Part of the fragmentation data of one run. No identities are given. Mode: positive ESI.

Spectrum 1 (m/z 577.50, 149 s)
strong (>25%): [239.1257	247.2731	265.2501	313.2376]
medium (5-25%): [165.0921	177.1582	190.9970	297.3170	314.3085	321.2831	503.4626]
weak (<5%): [245.1342	263.3002	311.3282	485.6653]

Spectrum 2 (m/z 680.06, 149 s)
strong (>25%): [663.3906]
medium (5-25%): [309.2195	311.3659	396.4884	661.5650	662.7320]

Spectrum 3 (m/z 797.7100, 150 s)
strong (>25%): [523.4370	524.4762	551.5239]
medium (5-25%): [495.3981	552.4979]

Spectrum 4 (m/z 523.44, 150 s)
strong (>25%): [211.1638	239.1160]
medium (5-25%): [151.0615	165.1390	193.1885	212.0727	221.2296	240.0638]
weak (<5%): [269.3328	295.2689]

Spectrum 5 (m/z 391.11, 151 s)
strong (>25%): [148.9353	166.9263	278.9576]
medium (5-25%): [112.9437]

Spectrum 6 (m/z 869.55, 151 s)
strong (>25%): [531.2547	591.2717	592.2364]
medium (5-25%): [523.4828	532.2507	590.3924]
weak (<5%): [524.4915	851.6035]

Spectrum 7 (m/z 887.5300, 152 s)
strong (>25%): [591.3024	609.2929	869.3825]
medium (5-25%): [589.2043	590.4761	592.2670	607.2913	608.2493	610.3511	868.4130	870.4393]
weak (<5%): [867.4377]

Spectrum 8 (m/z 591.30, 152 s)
strong (>25%): [531.2188	559.2008]
medium (5-25%): [515.2495	530.4130	532.3124]

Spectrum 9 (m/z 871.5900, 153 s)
strong (>25%): [533.3026	592.4832	593.2896	594.3149]
medium (5-25%): [532.5293	534.3679	591.4297]
weak (<5%): [531.3077]

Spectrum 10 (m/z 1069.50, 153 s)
strong (>25%): [406.4705	789.5753	790.4248	791.3894	792.4525	1033.8890	1036.6436	1037.5854	1049.8350	1050.8096	1051.8679	1067.9563]
medium (5-25%): [405.7980	407.3532	495.4564	523.5649	549.5167	551.4657	637.5712	690.3208	691.3730	722.9326	723.6239	725.6152	759.6904	771.5217	795.5267	812.2937	1007.1714	1008.7292	1026.1637	1032.0941	1033.1272	1035.6973	1038.5795	1052.8594]

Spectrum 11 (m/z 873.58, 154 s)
strong (>25%): [533.2343	593.2805	594.2933]
medium (5-25%): [534.2713	592.2403	595.2850]

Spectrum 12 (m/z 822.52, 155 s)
strong (>25%): [523.4080	549.5046	577.5065]
medium (5-25%): [521.5148	547.4791	548.6279	550.4677	551.4689	575.4023	576.6382	803.7737	805.6093]
weak (<5%): [524.5359]

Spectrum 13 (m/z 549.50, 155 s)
strong (>25%): [211.1648	219.1790	237.2268	239.1575	265.2354	285.2155	313.3077]
medium (5-25%): [149.0887	163.1466	176.9993	186.9355	246.2465	247.1672	293.2490	311.2548	314.2383	319.2543	321.3299	475.3594]
weak (<5%): [474.4949]

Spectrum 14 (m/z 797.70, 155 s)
strong (>25%): [523.4050	551.4754]
medium (5-25%): [495.4214	524.3896	552.4486]
weak (<5%): [550.7554]

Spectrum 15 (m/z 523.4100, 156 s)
strong (>25%): [211.1755	239.0464]
medium (5-25%): [151.1481	212.2234	221.0892	269.2120]
weak (<5%): [193.1342]

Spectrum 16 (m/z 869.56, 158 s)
strong (>25%): [531.2686	591.2868	592.2686]
medium (5-25%): [523.4854	532.2289	590.5496]

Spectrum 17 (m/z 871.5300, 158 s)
strong (>25%): [533.2453	593.2947	594.2815]
medium (5-25%): [531.2436	534.2786	591.3406	592.4008]
weak (<5%): [532.3602]

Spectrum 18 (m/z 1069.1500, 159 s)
strong (>25%): [789.3872	790.5374	791.3710	1049.9695	1050.9344	1051.9283	1067.1216]
medium (5-25%): [486.1385	551.5889	645.5746	656.8745	672.7020	710.8654	717.4241	732.6183	753.7877	783.5531	792.5865	799.8345	811.6372	814.6287	845.0293	931.5802	987.6309	992.1689	996.5637	999.0310	1007.6687	1011.2776	1012.4092	1023.5120	1025.4645	1035.1870	1035.8030	1037.1394	1049.2684]

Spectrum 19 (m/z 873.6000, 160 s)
strong (>25%): [533.2892	593.2952	594.2809]
medium (5-25%): [534.3369	592.2700	595.3050]

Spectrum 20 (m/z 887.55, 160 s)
strong (>25%): [591.3127	609.2898	869.4356]
medium (5-25%): [589.2169	590.4797	592.2722	607.2449	608.4170	610.3152	867.4010	868.6143	870.4013]

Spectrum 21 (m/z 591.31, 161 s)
strong (>25%): [531.2692	559.0922]
medium (5-25%): [515.2154	530.4931	532.3455]
weak (<5%): [560.1968]

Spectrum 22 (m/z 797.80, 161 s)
strong (>25%): [523.4135	551.4728]
medium (5-25%): [495.3621	524.4557	552.4746]

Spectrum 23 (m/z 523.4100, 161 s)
strong (>25%): [211.1036	239.0846]
medium (5-25%): [149.9197	150.9843	165.0298	193.1813	221.2773	237.2799	240.1635	285.3173	297.2673]

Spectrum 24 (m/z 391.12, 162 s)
strong (>25%): [148.9451	279.0492]
medium (5-25%): [113.0297	166.9945	260.7325]

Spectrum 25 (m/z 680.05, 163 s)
strong (>25%): [255.2910	309.2736	396.4181	662.8171	663.5052]
medium (5-25%): [227.0946	311.2809	323.2460	619.5036	620.5558	648.5049	660.4382	661.5012]
weak (<5%): [283.1715	310.2822	622.3966	644.3311]

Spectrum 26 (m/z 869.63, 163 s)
strong (>25%): [531.2772	591.2672	592.2371]
medium (5-25%): [532.2820	590.3812]

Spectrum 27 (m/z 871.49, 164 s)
strong (>25%): [533.3231	593.2934	594.2827]
medium (5-25%): [531.2822	532.5045	534.2430	591.2258	592.2648]

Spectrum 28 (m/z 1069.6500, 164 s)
strong (>25%): [406.2448	789.4916	790.3230	791.5835	792.5031	1018.5479	1033.7197	1035.6062	1036.5127	1037.6625	1049.6514	1050.6631	1051.7322	1052.5828]
medium (5-25%): [386.4568	527.3071	534.0370	593.1846	596.6969	621.6718	623.4987	640.6033	675.9326	689.5569	696.4924	757.4811	758.5710	788.2990	972.3962	983.1313	1003.7192	1005.3069	1011.0535	1031.6494	1032.6094	1053.2163]

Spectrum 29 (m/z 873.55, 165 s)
strong (>25%): [533.2982	593.3206	594.2781]
medium (5-25%): [534.3102	592.4633	595.2603]
weak (<5%): [535.2278]

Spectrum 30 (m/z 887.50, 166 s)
strong (>25%): [589.2991	591.2885	607.2451	609.2798	869.4265]
medium (5-25%): [590.4958	592.2364	608.4129	610.2729	867.3851	868.5152	870.4981]

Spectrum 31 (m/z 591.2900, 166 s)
strong (>25%): [531.2476	559.2698]
medium (5-25%): [515.3372	530.3572	532.2500]
weak (<5%): [560.2831]

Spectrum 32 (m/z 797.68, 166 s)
strong (>25%): [523.4371	551.4925]
medium (5-25%): [524.4379	552.4485]
weak (<5%): [495.4174]

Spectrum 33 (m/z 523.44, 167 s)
strong (>25%): [211.0169	239.1443]
medium (5-25%): [150.9972	193.1453	212.0583	220.9971	237.1471	240.0161	257.2433	267.2796	285.1070	297.2610]
weak (<5%): [164.8695	449.2560]

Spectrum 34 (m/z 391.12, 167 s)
strong (>25%): [148.9566	279.0022]
medium (5-25%): [113.0503	166.9083]

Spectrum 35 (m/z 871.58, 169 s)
strong (>25%): [533.3298	592.3906	593.2999	594.2757]
medium (5-25%): [531.2498	532.4274	534.2555	591.2730]

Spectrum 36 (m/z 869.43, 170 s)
strong (>25%): [531.2507	591.2975	592.2316]
medium (5-25%): [532.2147	590.4885]
weak (<5%): [523.4564]

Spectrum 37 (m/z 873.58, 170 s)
strong (>25%): [533.2632	593.3070	594.2880]
medium (5-25%): [534.3142	592.5051	595.2967]

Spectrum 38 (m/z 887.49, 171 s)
strong (>25%): [589.2715	591.3099	607.2396	609.2888	869.4637]
medium (5-25%): [590.4202	592.2468	608.2579	610.3647	867.3810	868.5332	870.5403]

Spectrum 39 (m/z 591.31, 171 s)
strong (>25%): [531.2355	559.2318]
medium (5-25%): [515.2327	530.2536	532.2518]

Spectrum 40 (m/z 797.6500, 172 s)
strong (>25%): [523.4222	524.4329	551.4202]
medium (5-25%): [495.4417	552.4514]

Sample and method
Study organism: Uncultured marine microbial community
Instrument: LTQ
Run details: material: marine particulate organic matter; extract: intact polar lipids; setting: water column depth 140 m; method: positive ionization, LTQ
Study: Intact Polar Lipids from Marine Particulate Org Surface
MassIVE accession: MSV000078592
